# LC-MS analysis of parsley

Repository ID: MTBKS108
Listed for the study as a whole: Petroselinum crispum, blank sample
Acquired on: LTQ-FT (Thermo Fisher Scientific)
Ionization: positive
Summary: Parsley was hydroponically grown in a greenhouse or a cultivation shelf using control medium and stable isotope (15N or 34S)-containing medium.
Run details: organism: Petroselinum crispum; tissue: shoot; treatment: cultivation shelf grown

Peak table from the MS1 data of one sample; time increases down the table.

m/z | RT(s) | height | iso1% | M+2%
330.139 | 730 | 1.1e5 | 13 | -
183.086 | 730 | 8.9e4 | 15 | -
614.274 | 730 | 5.4e4 | - | -
552.845 | 730 | 4.7e4 | - | -
614.290 | 731 | 7.2e4 | - | -
691.073 | 731 | 6.2e4 | - | -
221.041 | 731 | 4.9e4 | - | -
691.060 | 731 | 4.6e4 | - | -
564.213 | 733 | 7.5e4 | 22 | -
614.279 | 733 | 4.9e4 | - | -
789.801 | 735 | 4.3e4 | - | -
455.116 | 737 | 1.0e5 | - | -
417.160 | 739 | 4.2e4 | - | -
413.105 | 741 | 4.4e4 | - | -
281.063 | 741 | 3.9e4 | - | -
221.041 | 743 | 1.0e5 | 10 | 10
614.305 | 743 | 9.9e4 | - | -
502.615 | 743 | 5.7e4 | - | -
1382.131 | 743 | 4.6e4 | - | -
1105.723 | 743 | 3.8e4 | - | -
921.448 | 743 | 3.7e4 | - | -
689.271 | 745 | 1.4e5 | 22 | 9
522.202 | 745 | 1.3e5 | 19 | -
614.314 | 745 | 9.4e4 | - | -
552.885 | 745 | 8.2e4 | - | -
691.104 | 745 | 7.7e4 | - | -
866.335 | 745 | 5.8e4 | - | -
723.195 | 745 | 5.4e4 | - | -
362.165 | 745 | 4.7e4 | - | -
502.623 | 745 | 4.6e4 | - | -
789.827 | 745 | 4.3e4 | - | -
507.192 | 747 | 1.1e5 | 14 | -
505.176 | 747 | 8.1e4 | 23 | -
669.244 | 747 | 4.3e4 | - | -
667.229 | 749 | 9.6e4 | 33 | -
343.123 | 749 | 5.6e4 | - | -
649.218 | 749 | 3.7e4 | - | -
657.244 | 754 | 9.6e4 | 23 | -
659.260 | 755 | 7.4e4 | 27 | -
353.084 | 757 | 1.2e5 | 10 | 9
315.128 | 757 | 6.3e4 | 12 | -
1189.434 | 759 | 1.4e5 | 58 | 18
351.069 | 765 | 9.0e4 | 10 | 7
693.185 | 767 | 1.2e5 | - | -
594.260 | 767 | 4.6e4 | - | -
783.217 | 769 | 1.2e5 | 29 | -
503.208 | 769 | 1.0e5 | - | -
885.248 | 771 | 1.0e5 | 34 | -
774.323 | 771 | 7.5e4 | - | -
1408.433 | 771 | 7.2e4 | 56 | -
614.275 | 773 | 1.1e5 | - | -
502.593 | 773 | 6.7e4 | - | -
381.073 | 773 | 4.8e4 | - | -
1048.305 | 773 | 4.5e4 | - | -
1288.949 | 773 | 4.3e4 | - | -
1105.676 | 773 | 4.2e4 | - | -
394.896 | 773 | 3.9e4 | - | -
1198.414 | 775 | 1.3e5 | 89 | -
1189.408 | 775 | 1.2e5 | 53 | 19
1117.387 | 775 | 9.4e4 | - | -
1108.382 | 775 | 9.3e4 | 52 | -
867.238 | 775 | 7.3e4 | - | -
1108.883 | 775 | 6.2e4 | 79 | -
1279.440 | 775 | 5.7e4 | 87 | -
1027.856 | 775 | 5.0e4 | - | -
684.255 | 775 | 4.9e4 | - | -
1105.707 | 775 | 4.5e4 | - | -
1343.881 | 775 | 3.7e4 | - | -
614.295 | 777 | 1.3e5 | - | -
552.867 | 777 | 1.1e5 | - | -
691.080 | 777 | 1.0e5 | - | -
289.092 | 777 | 7.7e4 | - | -
502.609 | 777 | 7.4e4 | - | -
363.069 | 777 | 7.2e4 | - | -
1369.974 | 777 | 7.2e4 | 54 | -
1009.344 | 777 | 6.6e4 | - | -
1382.115 | 777 | 5.6e4 | - | -
1189.909 | 777 | 4.9e4 | 129 | -
460.724 | 777 | 4.0e4 | - | -
425.285 | 777 | 3.8e4 | - | -
1360.971 | 777 | 3.7e4 | 110 | -
614.306 | 779 | 9.6e4 | - | -
811.271 | 779 | 8.6e4 | 36 | -
361.134 | 779 | 7.7e4 | 17 | -
1127.635 | 779 | 5.7e4 | - | -
1288.443 | 779 | 4.2e4 | 61 | -
394.912 | 779 | 3.8e4 | - | -
1117.888 | 780 | 1.0e5 | - | -
687.174 | 780 | 8.5e4 | - | -
1124.113 | 780 | 7.1e4 | - | -
829.281 | 780 | 5.8e4 | 27 | -
1279.942 | 780 | 5.2e4 | - | -
502.622 | 780 | 4.9e4 | - | -
789.817 | 780 | 4.8e4 | - | -
344.127 | 780 | 4.0e4 | - | -
523.187 | 782 | 1.4e5 | 24 | -
388.181 | 782 | 1.3e5 | 20 | -
1370.476 | 782 | 1.1e5 | 33 | -
381.074 | 782 | 6.6e4 | 24 | -
552.875 | 784 | 8.0e4 | - | -
